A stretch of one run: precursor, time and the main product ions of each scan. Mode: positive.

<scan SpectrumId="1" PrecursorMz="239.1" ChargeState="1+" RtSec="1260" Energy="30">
<mz_values>63.1 65.3 68.3 68.3 68.4 71.2 71.3 84.8 146.5 158.0 183.0 221.9</mz_values>
<intensity_values>17 23 20 20 20 18 20 21 16 21 21 100</intensity_values>
</scan>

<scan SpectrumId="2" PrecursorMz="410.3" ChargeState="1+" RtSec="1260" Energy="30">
<mz_values>50.3 61.6 62.9 63.1 65.7 68.3 68.3 71.1 83.8 85.4 86.6 108.0 113.3 119.6 174.0 222.1 287.8 301.5</mz_values>
<intensity_values>23 21 23 25 21 23 25 22 25 22 23 21 23 24 25 100 21 25</intensity_values>
</scan>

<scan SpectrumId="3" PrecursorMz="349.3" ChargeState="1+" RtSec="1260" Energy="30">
<mz_values>57.3 65.4 65.4 70.9 77.2 88.2 97.3 99.2 143.0 170.1 174.6 179.5 225.3 225.3 245.9</mz_values>
<intensity_values>45 49 62 54 55 50 48 54 57 64 46 46 100 69 50</intensity_values>
</scan>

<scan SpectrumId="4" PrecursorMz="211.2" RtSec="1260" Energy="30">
<mz_values>63.4 63.5 63.5 65.9 68.7 71.6 71.6 74.7 77.9 93.6 95.8 98.0 120.8 123.7 125.4 129.3 154.4 155.2</mz_values>
<intensity_values>62 72 83 61 100 74 60 60 67 63 58 57 62 70 60 59 58 65</intensity_values>
</scan>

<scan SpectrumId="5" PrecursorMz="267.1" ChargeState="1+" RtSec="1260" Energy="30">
<mz_values>58.4 58.4 63.0 63.1 68.2 77.3 77.3 77.4 86.5 88.0 102.1 104.1 132.6 133.9 152.5 174.6 194.7 245.1</mz_values>
<intensity_values>84 73 86 81 83 83 88 85 78 76 74 75 72 100 83 87 78 82</intensity_values>
</scan>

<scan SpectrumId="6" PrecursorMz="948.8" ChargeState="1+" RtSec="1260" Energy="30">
<mz_values>68.2 68.2 70.4 71.0 75.4 77.4 88.4 100.6 102.1 158.3 193.3 211.5 301.5 404.6 424.5 559.3 730.6 783.2</mz_values>
<intensity_values>44 35 32 31 34 31 34 28 35 30 31 29 100 29 32 33 33 32</intensity_values>
</scan>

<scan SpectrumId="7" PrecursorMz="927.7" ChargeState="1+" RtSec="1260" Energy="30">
<mz_values>65.5 71.1 71.1 87.0 92.7 102.4 108.0 145.1 147.1 223.2 237.2 274.4 280.1 387.2 556.6 663.0 882.7 900.7</mz_values>
<intensity_values>24 32 23 23 24 28 22 24 25 100 24 24 25 25 28 26 26 28</intensity_values>
</scan>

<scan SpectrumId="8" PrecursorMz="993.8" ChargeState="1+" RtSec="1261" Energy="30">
<mz_values>77.4 81.7 102.1 106.7 112.3 148.3 205.1 219.0 250.0 266.8 301.5 339.4 414.0 434.6 442.2 456.9 729.9 748.4</mz_values>
<intensity_values>27 31 31 29 32 28 32 28 28 40 100 27 32 31 31 33 39 33</intensity_values>
</scan>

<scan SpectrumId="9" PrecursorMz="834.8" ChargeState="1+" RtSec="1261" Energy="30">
<mz_values>58.0 62.3 63.8 70.4 70.5 70.6 73.4 76.8 76.8 83.7 88.2 133.1 136.0 187.9 301.5 368.1 383.4 795.2</mz_values>
<intensity_values>45 44 48 70 51 48 50 44 49 52 43 48 49 42 100 43 44 54</intensity_values>
</scan>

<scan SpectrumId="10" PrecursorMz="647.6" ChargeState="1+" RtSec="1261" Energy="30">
<mz_values>53.6 54.6 62.5 67.7 70.6 91.7 118.7 131.6 143.3 147.1 225.5 282.8 294.5 295.9 435.0 446.9 479.8 620.9</mz_values>
<intensity_values>46 50 47 59 60 45 48 48 47 47 100 46 47 51 49 48 50 52</intensity_values>
</scan>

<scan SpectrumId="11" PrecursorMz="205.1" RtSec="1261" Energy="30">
<mz_values>51.1 52.3 53.4 60.8 68.4 68.5 71.4 73.8 77.5 81.7 84.9 99.1 103.2 113.8 124.7 143.6 151.2 168.3</mz_values>
<intensity_values>76 89 80 83 100 88 85 76 81 94 84 82 91 94 81 91 81 79</intensity_values>
</scan>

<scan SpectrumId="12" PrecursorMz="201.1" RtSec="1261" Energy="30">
<mz_values>56.2 56.8 60.2 62.9 62.9 64.9 65.5 65.6 68.2 71.2 76.3 81.0 107.7 111.2 115.6 174.6</mz_values>
<intensity_values>67 66 73 85 73 76 100 74 78 73 67 70 74 81 77 78</intensity_values>
</scan>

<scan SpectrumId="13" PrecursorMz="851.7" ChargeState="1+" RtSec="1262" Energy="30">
<mz_values>63.5 69.0 78.4 91.1 96.2 108.1 108.5 147.5 157.4 177.2 213.9 218.3 234.4 289.8 301.5 301.5 388.4 731.9</mz_values>
<intensity_values>44 48 44 50 47 50 49 50 45 51 46 46 51 47 73 100 51 57</intensity_values>
</scan>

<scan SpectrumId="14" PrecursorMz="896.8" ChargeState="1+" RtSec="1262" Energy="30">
<mz_values>68.3 71.2 97.5 97.5 105.9 111.6 131.6 134.1 139.9 191.1 214.3 271.1 300.7 301.5 301.5 409.1 455.1 784.7</mz_values>
<intensity_values>39 34 32 32 36 31 36 33 34 34 33 37 35 37 100 34 36 32</intensity_values>
</scan>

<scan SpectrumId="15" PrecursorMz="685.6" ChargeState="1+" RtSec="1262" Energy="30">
<mz_values>54.5 58.3 63.0 65.5 65.5 68.1 68.2 71.1 71.5 97.5 100.9 102.1 117.5 194.9 224.8 436.1 436.5 606.4</mz_values>
<intensity_values>34 34 42 35 37 36 41 34 34 40 39 35 34 38 100 36 35 46</intensity_values>
</scan>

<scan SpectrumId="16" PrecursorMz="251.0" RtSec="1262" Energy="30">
<mz_values>55.8 57.0 59.1 63.3 63.4 66.0 71.4 77.1 91.1 95.7 132.4 133.2 173.5 224.3 224.3</mz_values>
<intensity_values>37 38 42 38 38 41 41 37 49 35 37 33 40 100 49</intensity_values>
</scan>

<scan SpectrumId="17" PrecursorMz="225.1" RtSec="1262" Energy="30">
<mz_values>55.5 61.1 62.9 64.0 65.5 68.2 68.2 68.2 68.3 72.8 77.4 79.7 88.5 129.9 179.8 191.9 221.8 221.8</mz_values>
<intensity_values>37 34 31 32 31 35 31 36 42 33 35 33 32 34 32 34 100 86</intensity_values>
</scan>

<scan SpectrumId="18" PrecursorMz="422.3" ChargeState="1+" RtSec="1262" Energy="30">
<mz_values>52.6 62.8 65.4 68.0 68.1 74.0 75.0 80.4 95.2 98.7 100.6 135.3 147.0 224.2 224.2 237.1 287.8 301.5</mz_values>
<intensity_values>50 46 48 57 50 51 48 46 46 49 55 47 50 97 100 49 49 53</intensity_values>
</scan>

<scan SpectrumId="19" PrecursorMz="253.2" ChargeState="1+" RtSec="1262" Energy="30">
<mz_values>55.7 58.0 60.4 65.4 68.1 68.2 74.0 77.0 88.3 104.8 108.5 120.3 132.5 161.4 203.4 213.5 225.4 241.4</mz_values>
<intensity_values>58 50 45 45 54 64 51 48 49 47 50 48 52 52 48 52 100 48</intensity_values>
</scan>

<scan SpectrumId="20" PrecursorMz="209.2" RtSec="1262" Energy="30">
<mz_values>57.7 58.0 59.3 60.5 62.8 65.3 65.3 65.3 68.0 70.9 71.0 77.2 80.7 95.9 97.5 164.9 164.9 190.2</mz_values>
<intensity_values>77 91 75 98 77 98 75 85 94 85 93 84 91 93 94 87 84 100</intensity_values>
</scan>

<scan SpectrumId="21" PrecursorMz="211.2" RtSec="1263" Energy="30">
<mz_values>50.6 60.5 60.6 63.4 63.4 65.8 65.9 66.0 68.4 71.6 73.7 77.1 79.7 94.2 100.3 104.3 185.5 191.8</mz_values>
<intensity_values>84 87 91 85 83 83 77 100 95 89 100 84 86 95 89 80 92 89</intensity_values>
</scan>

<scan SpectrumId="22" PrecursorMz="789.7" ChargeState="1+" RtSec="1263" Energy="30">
<mz_values>56.6 58.6 61.0 63.3 63.4 86.0 115.0 129.7 150.5 191.0 225.7 239.1 301.5 301.5 369.1 442.4 550.1 767.2</mz_values>
<intensity_values>29 29 34 31 38 29 29 34 34 33 31 29 100 31 32 33 33 30</intensity_values>
</scan>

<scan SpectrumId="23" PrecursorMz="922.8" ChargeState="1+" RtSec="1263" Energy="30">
<mz_values>65.4 65.6 68.3 68.3 77.5 107.4 107.8 132.5 163.3 172.7 213.5 219.2 224.8 256.4 477.5 526.4 613.7 850.3</mz_values>
<intensity_values>44 32 34 36 37 33 35 33 33 36 38 33 100 36 38 40 35 38</intensity_values>
</scan>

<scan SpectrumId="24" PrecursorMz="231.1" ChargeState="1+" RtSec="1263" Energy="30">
<mz_values>53.3 55.1 55.4 60.4 60.6 62.5 65.4 68.2 71.1 71.1 77.3 88.6 94.4 99.6 114.7 201.8 225.6 226.7</mz_values>
<intensity_values>28 33 31 30 31 35 30 40 40 31 28 35 30 39 31 32 100 31</intensity_values>
</scan>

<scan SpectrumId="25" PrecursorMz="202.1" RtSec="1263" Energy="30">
<mz_values>57.1 58.2 62.9 63.0 65.5 66.5 71.1 88.4 122.6 139.3 149.8</mz_values>
<intensity_values>83 100 78 89 74 75 79 87 82 97 93</intensity_values>
</scan>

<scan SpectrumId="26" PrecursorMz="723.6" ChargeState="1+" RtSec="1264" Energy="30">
<mz_values>65.6 69.0 74.2 77.4 84.6 84.7 102.3 183.8 189.6 202.1 218.0 225.6 230.5 244.7 277.8 301.5 332.4 421.6</mz_values>
<intensity_values>51 51 54 50 49 57 56 53 53 47 49 100 52 49 51 53 57 51</intensity_values>
</scan>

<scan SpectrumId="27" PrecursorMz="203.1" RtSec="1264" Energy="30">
<mz_values>58.3 60.2 65.5 74.7 78.4 86.1 174.4</mz_values>
<intensity_values>77 85 100 84 94 88 98</intensity_values>
</scan>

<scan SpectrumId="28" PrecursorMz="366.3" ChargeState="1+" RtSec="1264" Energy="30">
<mz_values>53.8 54.9 65.2 65.5 65.5 66.7 68.2 71.0 77.3 80.8 98.7 125.5 147.0 206.7 209.3 222.7 301.5 316.1</mz_values>
<intensity_values>22 18 24 24 21 18 23 24 18 20 20 20 18 19 23 100 32 21</intensity_values>
</scan>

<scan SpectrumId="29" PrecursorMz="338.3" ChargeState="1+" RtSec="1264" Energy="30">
<mz_values>62.7 65.3 65.3 65.4 65.4 65.4 82.1 97.5 143.0 148.1 149.9 150.4 224.8 224.8 226.4 245.5 281.6 295.2</mz_values>
<intensity_values>49 46 60 56 46 49 51 49 47 46 53 48 92 100 47 51 47 48</intensity_values>
</scan>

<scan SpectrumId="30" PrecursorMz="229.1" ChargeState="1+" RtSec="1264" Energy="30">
<mz_values>52.2 63.4 63.5 65.7 81.3 89.1 115.9 117.5 119.5 168.5 172.8 174.8 178.8 224.8</mz_values>
<intensity_values>55 77 71 63 56 59 59 63 52 58 58 58 55 100</intensity_values>
</scan>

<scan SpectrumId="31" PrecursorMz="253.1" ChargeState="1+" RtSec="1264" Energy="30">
<mz_values>51.6 56.5 61.9 62.9 63.0 63.0 65.5 65.5 68.2 69.1 71.1 74.2 77.4 89.0 146.0 206.9 244.3 248.7</mz_values>
<intensity_values>69 73 74 82 91 80 83 77 73 73 83 78 100 73 86 75 72 72</intensity_values>
</scan>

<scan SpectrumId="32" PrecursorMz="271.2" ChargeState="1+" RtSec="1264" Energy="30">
<mz_values>52.1 62.9 62.9 64.9 68.1 70.9 70.9 97.2 97.3 98.6 117.6 121.5 131.7 134.8 138.9 193.2 222.9 242.0</mz_values>
<intensity_values>20 23 22 23 29 24 22 23 22 20 22 23 22 21 22 23 100 23</intensity_values>
</scan>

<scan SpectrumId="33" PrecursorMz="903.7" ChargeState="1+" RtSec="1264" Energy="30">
<mz_values>63.4 65.9 73.6 83.6 84.9 89.2 100.1 105.2 105.4 108.4 109.1 195.0 200.5 301.5 301.5 345.3 571.7 881.1</mz_values>
<intensity_values>56 59 52 52 56 53 52 50 53 55 55 58 56 100 79 55 59 67</intensity_values>
</scan>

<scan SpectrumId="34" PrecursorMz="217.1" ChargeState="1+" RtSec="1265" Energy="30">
<mz_values>51.5 54.1 54.1 56.9 60.5 62.7 62.9 62.9 65.4 65.5 65.9 68.1 70.1 71.0 96.9 97.4 159.6 179.9</mz_values>
<intensity_values>77 100 68 70 75 78 72 94 78 81 61 88 73 69 73 83 88 78</intensity_values>
</scan>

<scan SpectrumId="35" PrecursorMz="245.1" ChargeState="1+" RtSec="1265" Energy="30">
<mz_values>59.9 64.6 66.9 68.1 68.2 68.3 74.1 77.6 79.7 84.6 88.1 88.6 88.6 97.4 111.9 115.0 156.7 173.4</mz_values>
<intensity_values>94 77 91 100 83 90 81 81 85 97 80 81 95 89 90 90 98 94</intensity_values>
</scan>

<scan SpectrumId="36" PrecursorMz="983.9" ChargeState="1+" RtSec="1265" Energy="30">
<mz_values>68.0 74.2 77.2 81.1 89.0 158.8 160.6 194.2 224.5 224.6 301.5 404.0 410.5 812.7</mz_values>
<intensity_values>51 45 44 41 45 43 38 47 90 100 48 46 47 51</intensity_values>
</scan>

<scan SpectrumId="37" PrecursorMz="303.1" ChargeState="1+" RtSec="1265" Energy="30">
<mz_values>57.1 58.8 61.0 62.6 68.8 74.1 74.7 78.0 99.7 103.5 106.1 111.4 126.4 186.2 223.2 223.3 301.5 301.5</mz_values>
<intensity_values>38 39 38 38 37 38 36 41 38 37 38 37 37 36 100 43 39 41</intensity_values>
</scan>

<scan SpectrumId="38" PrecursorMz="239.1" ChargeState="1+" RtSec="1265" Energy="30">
<mz_values>51.1 59.8 59.9 62.9 65.4 76.5 77.3 84.5 85.8 107.5 116.9 164.0</mz_values>
<intensity_values>57 63 58 88 65 59 79 100 58 59 55 74</intensity_values>
</scan>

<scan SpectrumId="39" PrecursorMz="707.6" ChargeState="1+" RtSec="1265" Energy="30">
<mz_values>61.6 65.4 65.5 70.9 95.7 105.0 182.6 184.8 198.1 222.7 239.2 280.6 301.5 384.8 462.1 636.1 644.9 651.0</mz_values>
<intensity_values>23 24 24 23 27 22 23 23 22 100 23 22 42 23 23 28 24 23</intensity_values>
</scan>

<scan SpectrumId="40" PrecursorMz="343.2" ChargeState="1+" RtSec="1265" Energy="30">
<mz_values>53.5 53.7 61.6 65.4 68.4 77.3 77.4 77.8 84.5 92.6 108.7 163.9 284.8 301.5 309.3</mz_values>
<intensity_values>26 28 34 36 31 48 35 30 32 33 34 28 31 100 32</intensity_values>
</scan>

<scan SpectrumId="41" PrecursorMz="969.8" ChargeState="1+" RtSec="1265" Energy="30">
<mz_values>76.6 91.5 105.9 111.7 128.8 142.2 301.5 310.5 317.3 347.0 358.9 586.8 648.4 688.0</mz_values>
<intensity_values>19 20 23 26 20 21 100 25 25 21 23 23 24 21</intensity_values>
</scan>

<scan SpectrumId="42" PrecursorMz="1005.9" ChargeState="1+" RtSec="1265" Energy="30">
<mz_values>71.6 100.6 183.0 195.6 204.0 235.4 275.5 301.5 301.5 313.3 368.4 368.5 391.4 399.8 692.5 732.1 824.3 933.0</mz_values>
<intensity_values>47 40 39 41 40 39 41 100 83 40 39 43 46 44 38 57 39 41</intensity_values>
</scan>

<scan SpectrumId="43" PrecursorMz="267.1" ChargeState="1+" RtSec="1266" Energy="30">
<mz_values>52.3 58.5 60.6 62.9 65.4 65.5 65.6 68.2 68.3 74.9 76.1 79.3 84.9 88.7 92.9 95.2 222.1 234.3</mz_values>
<intensity_values>21 18 17 20 22 20 18 19 22 18 19 19 18 18 20 22 100 18</intensity_values>
</scan>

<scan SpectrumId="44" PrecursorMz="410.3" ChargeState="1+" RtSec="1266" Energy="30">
<mz_values>62.9 68.1 71.0 81.7 90.5 115.3 136.6 143.4 180.1 215.4 225.3 225.3 240.2 265.9 301.5 324.6 363.6 399.6</mz_values>
<intensity_values>92 81 91 75 78 74 79 77 82 83 86 100 75 78 93 87 76 95</intensity_values>
</scan>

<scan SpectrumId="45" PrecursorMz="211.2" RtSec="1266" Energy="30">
<mz_values>57.0 62.9 71.0 74.1 77.4 87.3 91.1 104.2 115.3 119.0 141.8 181.7</mz_values>
<intensity_values>98 81 96 80 85 100 96 95 98 94 87 100</intensity_values>
</scan>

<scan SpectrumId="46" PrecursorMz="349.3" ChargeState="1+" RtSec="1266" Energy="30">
<mz_values>63.4 63.4 63.5 68.7 74.0 85.6 89.2 98.1 123.3 173.6 180.2 182.1 209.3 217.6 222.6 222.6 297.6 301.5</mz_values>
<intensity_values>32 33 28 32 29 30 28 36 30 30 29 34 32 32 100 58 28 40</intensity_values>
</scan>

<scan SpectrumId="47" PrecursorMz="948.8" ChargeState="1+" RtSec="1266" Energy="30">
<mz_values>67.1 68.1 70.5 77.3 88.6 108.2 112.9 113.4 136.2 227.9 301.5 301.5 336.3 350.8 351.0 365.2 407.8 827.0</mz_values>
<intensity_values>55 47 50 43 46 44 45 46 44 45 51 100 50 52 46 43 50 47</intensity_values>
</scan>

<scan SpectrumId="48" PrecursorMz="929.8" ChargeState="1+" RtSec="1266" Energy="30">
<mz_values>65.5 65.5 68.2 68.2 74.1 84.6 175.7 210.5 266.8 277.2 283.4 301.5 407.2 410.7 724.9 730.3 733.7 916.7</mz_values>
<intensity_values>37 30 30 30 27 30 29 27 30 27 26 100 27 27 28 30 28 33</intensity_values>
</scan>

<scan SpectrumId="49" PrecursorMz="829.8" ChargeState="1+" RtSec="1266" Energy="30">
<mz_values>62.9 65.4 65.5 66.4 68.2 82.4 107.5 112.2 118.0 126.2 159.1 223.2 312.3 325.8 345.2 398.8 408.9 797.4</mz_values>
<intensity_values>24 31 26 24 28 26 25 23 27 26 25 100 25 24 24 27 26 27</intensity_values>
</scan>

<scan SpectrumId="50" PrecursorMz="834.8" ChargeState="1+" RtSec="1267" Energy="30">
<mz_values>62.6 65.6 68.4 68.4 77.6 84.8 113.6 150.4 301.5 311.2 353.0 403.4 406.0 533.4 640.1 712.2 730.3 831.1</mz_values>
<intensity_values>23 25 27 27 27 24 24 24 100 24 27 26 23 25 23 27 24 26</intensity_values>
</scan>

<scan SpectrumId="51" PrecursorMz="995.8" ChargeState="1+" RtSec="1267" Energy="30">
<mz_values>71.0 74.1 77.3 77.4 84.5 107.5 111.4 112.6 125.8 139.3 166.7 247.7 280.7 286.3 301.5 445.7 729.7</mz_values>
<intensity_values>49 51 49 66 53 53 56 60 50 52 52 62 60 50 100 69 56</intensity_values>
</scan>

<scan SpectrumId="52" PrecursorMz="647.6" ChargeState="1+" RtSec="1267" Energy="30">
<mz_values>50.2 62.9 62.9 65.6 68.1 71.0 77.3 82.5 88.5 104.0 160.2 201.0 223.1 301.5 351.0 462.0 607.0 645.1</mz_values>
<intensity_values>23 22 24 23 22 25 23 23 25 24 24 26 100 33 23 27 22 23</intensity_values>
</scan>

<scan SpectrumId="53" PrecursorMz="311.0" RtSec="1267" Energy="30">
<mz_values>58.8 63.6 66.0 66.1 66.1 68.8 71.7 71.7 73.8 114.4 121.0 137.3 159.9 162.0 166.2 185.3 223.1 268.1</mz_values>
<intensity_values>28 26 27 40 29 26 28 31 27 29 28 27 28 26 26 27 100 27</intensity_values>
</scan>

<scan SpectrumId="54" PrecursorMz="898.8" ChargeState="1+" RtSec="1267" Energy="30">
<mz_values>63.2 68.4 68.5 68.5 72.4 74.4 77.7 78.5 80.3 93.1 98.7 102.1 134.5 140.2 172.4 223.0 223.0 542.5</mz_values>
<intensity_values>32 32 37 33 32 38 31 37 32 32 37 41 33 33 32 100 72 35</intensity_values>
</scan>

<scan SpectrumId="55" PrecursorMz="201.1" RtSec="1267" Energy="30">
<mz_values>53.6 60.5 62.9 62.9 62.9 64.6 68.2 72.0 74.1 87.0 88.6 88.8 101.7 102.2 113.5 150.5 157.0 169.9</mz_values>
<intensity_values>78 81 89 100 90 82 83 90 89 75 78 78 78 81 77 85 79 80</intensity_values>
</scan>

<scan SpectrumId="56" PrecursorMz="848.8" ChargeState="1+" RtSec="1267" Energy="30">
<mz_values>60.2 61.0 66.0 71.9 161.2 195.0 233.6 256.6 264.0 267.9 301.5 301.5 318.1 364.6 367.8 435.0 594.5 825.2</mz_values>
<intensity_values>54 58 51 58 55 53 52 50 55 50 100 100 55 54 57 62 59 55</intensity_values>
</scan>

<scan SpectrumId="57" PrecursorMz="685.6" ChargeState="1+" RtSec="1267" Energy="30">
<mz_values>53.0 54.1 58.6 60.5 61.8 63.0 65.5 65.6 68.2 74.3 98.3 104.6 109.2 142.7 224.9 310.6 658.6</mz_values>
<intensity_values>39 38 50 38 45 46 39 42 44 44 42 39 39 41 100 47 44</intensity_values>
</scan>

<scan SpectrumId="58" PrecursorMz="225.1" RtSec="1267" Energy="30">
<mz_values>55.4 60.3 62.9 65.4 65.5 68.1 74.0 77.2 77.4 80.7 83.3 103.2 105.6 115.3 124.3 163.5 224.8 224.8</mz_values>
<intensity_values>70 63 69 61 60 68 64 62 56 69 64 63 60 60 69 60 71 100</intensity_values>
</scan>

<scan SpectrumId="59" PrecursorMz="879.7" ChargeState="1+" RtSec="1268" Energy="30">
<mz_values>61.0 61.1 71.6 77.9 89.6 105.5 109.8 128.8 134.9 139.1 203.2 269.8 275.2 301.5 301.5 321.5 528.2 602.8</mz_values>
<intensity_values>55 51 43 40 40 39 38 42 38 42 39 40 41 100 69 42 48 48</intensity_values>
</scan>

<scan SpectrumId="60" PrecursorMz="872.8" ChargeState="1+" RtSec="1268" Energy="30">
<mz_values>63.0 63.0 63.1 63.1 68.2 68.9 85.9 181.6 212.3 225.0 280.7 301.5 354.7 360.9 409.8 485.1 770.3 838.2</mz_values>
<intensity_values>35 26 26 28 27 31 27 27 27 25 28 100 30 26 27 27 31 31</intensity_values>
</scan>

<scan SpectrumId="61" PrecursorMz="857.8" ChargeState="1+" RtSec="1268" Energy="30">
<mz_values>60.6 63.0 65.5 66.8 93.5 133.8 153.3 165.4 204.9 224.2 224.2 224.4 243.6 260.0 301.5 346.8 406.4 756.9</mz_values>
<intensity_values>44 53 53 46 46 47 49 45 47 100 55 45 45 46 72 54 47 47</intensity_values>
</scan>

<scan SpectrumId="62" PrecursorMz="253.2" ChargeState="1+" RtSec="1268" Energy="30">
<mz_values>54.1 58.8 65.1 68.2 71.1 71.1 75.5 77.9 84.6 94.2 100.1 101.3 126.3 157.5 165.3 187.3 221.8 242.9</mz_values>
<intensity_values>21 16 16 24 17 17 18 15 17 19 21 18 16 21 20 18 100 15</intensity_values>
</scan>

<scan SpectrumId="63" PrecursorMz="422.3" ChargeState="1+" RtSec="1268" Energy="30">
<mz_values>69.7 74.9 81.5 81.6 85.0 108.1 108.2 166.0 174.5 216.3 221.8 221.8 236.1 301.5 301.5 383.9 388.6 408.3</mz_values>
<intensity_values>17 18 15 20 16 17 18 16 18 19 24 100 19 24 28 21 19 21</intensity_values>
</scan>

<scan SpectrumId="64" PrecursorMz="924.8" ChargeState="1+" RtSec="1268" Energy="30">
<mz_values>64.6 65.4 65.6 76.0 81.2 84.6 107.8 150.6 190.5 215.2 249.8 301.5 301.5 347.1 471.2 495.3 730.9 848.7</mz_values>
<intensity_values>36 32 32 33 32 39 32 34 32 34 37 76 100 35 52 32 60 37</intensity_values>
</scan>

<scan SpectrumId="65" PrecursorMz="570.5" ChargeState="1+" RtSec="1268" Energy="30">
<mz_values>55.8 57.1 58.4 66.1 67.1 69.1 71.1 81.1 95.1 108.1 112.1 115.3 116.6 127.9 252.2 270.8 301.5 336.9</mz_values>
<intensity_values>9 100 9 8 18 18 27 10 12 9 12 12 9 12 10 10 46 10</intensity_values>
</scan>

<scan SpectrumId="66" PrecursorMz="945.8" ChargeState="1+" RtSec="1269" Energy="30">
<mz_values>68.3 68.3 71.2 75.6 79.0 79.7 98.7 107.5 109.2 109.9 137.6 219.6 222.6 252.0 301.5 408.9 542.2 912.7</mz_values>
<intensity_values>24 21 20 22 22 23 20 20 22 18 22 25 100 23 39 24 23 25</intensity_values>
</scan>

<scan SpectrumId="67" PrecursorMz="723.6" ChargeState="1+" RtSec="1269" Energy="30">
<mz_values>65.2 65.5 65.6 68.2 71.1 71.1 71.2 77.4 80.9 84.6 92.0 92.8 103.7 121.3 184.2 199.6 224.8 368.7</mz_values>
<intensity_values>38 38 39 45 42 37 42 41 47 48 39 40 43 42 38 39 100 40</intensity_values>
</scan>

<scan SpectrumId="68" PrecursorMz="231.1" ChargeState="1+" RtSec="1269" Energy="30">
<mz_values>56.3 56.7 56.9 63.0 65.5 70.9 80.1 114.6 129.5 132.1 157.8 221.3 221.4</mz_values>
<intensity_values>24 26 25 27 26 26 26 29 24 24 27 100 79</intensity_values>
</scan>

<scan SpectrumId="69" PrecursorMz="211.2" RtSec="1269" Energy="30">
<mz_values>50.4 53.1 53.8 56.6 57.8 63.4 63.5 66.0 66.0 66.6 79.5 95.3 123.1 145.2 147.6 167.7 196.1</mz_values>
<intensity_values>67 64 71 66 84 75 85 70 80 65 75 70 71 73 71 75 100</intensity_values>
</scan>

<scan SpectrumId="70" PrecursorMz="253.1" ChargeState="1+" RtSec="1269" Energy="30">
<mz_values>59.7 60.5 62.9 62.9 65.4 68.1 68.1 71.0 74.0 74.0 77.2 84.5 86.4 88.4 90.5 203.2 225.6 225.6</mz_values>
<intensity_values>48 52 54 51 60 59 65 58 54 61 52 57 56 51 52 55 100 90</intensity_values>
</scan>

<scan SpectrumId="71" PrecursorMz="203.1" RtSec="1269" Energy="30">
<mz_values>56.0 63.1 65.5 66.2 68.1 68.3 71.1 77.4 80.7 80.9 87.3 89.2 91.1 95.5 96.3 96.8 104.3 140.1</mz_values>
<intensity_values>73 77 73 77 78 87 75 85 95 95 80 74 95 100 82 89 79 86</intensity_values>
</scan>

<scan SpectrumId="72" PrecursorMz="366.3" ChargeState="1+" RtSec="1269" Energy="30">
<mz_values>55.7 56.9 57.2 63.5 65.5 71.0 79.0 84.5 84.5 92.6 140.6 222.7 224.4 301.5</mz_values>
<intensity_values>35 31 32 36 30 53 30 34 31 28 32 100 37 36</intensity_values>
</scan>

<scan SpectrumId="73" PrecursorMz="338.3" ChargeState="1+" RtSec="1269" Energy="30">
<mz_values>58.2 65.5 65.5 65.5 68.2 68.2 77.3 82.0 88.5 142.9 170.8 216.5 221.1 221.1 301.5 321.2</mz_values>
<intensity_values>18 22 17 16 19 24 20 19 16 16 17 17 100 37 45 20</intensity_values>
</scan>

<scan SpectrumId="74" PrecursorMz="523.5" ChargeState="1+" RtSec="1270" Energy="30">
<mz_values>57.1 63.4 88.5 103.7 106.2 122.6 123.8 149.8 190.0 195.5 201.8 202.4 211.9 221.1 221.1 301.5 382.6 414.7</mz_values>
<intensity_values>83 14 14 17 14 15 14 15 14 16 16 16 15 100 23 40 15 18</intensity_values>
</scan>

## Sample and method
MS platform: Thermo Q Exactive HF-X Orbitrap
Method: reversed phase C30, polarity switching
Run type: pooled QC
Sample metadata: sec fraction: QC Pool; sample source: Plasma VLDL Fraction; chromatography: Reversed phase; Thermo Accucore C30 (150 x 2.1 mm, 2.6 µm)
Title: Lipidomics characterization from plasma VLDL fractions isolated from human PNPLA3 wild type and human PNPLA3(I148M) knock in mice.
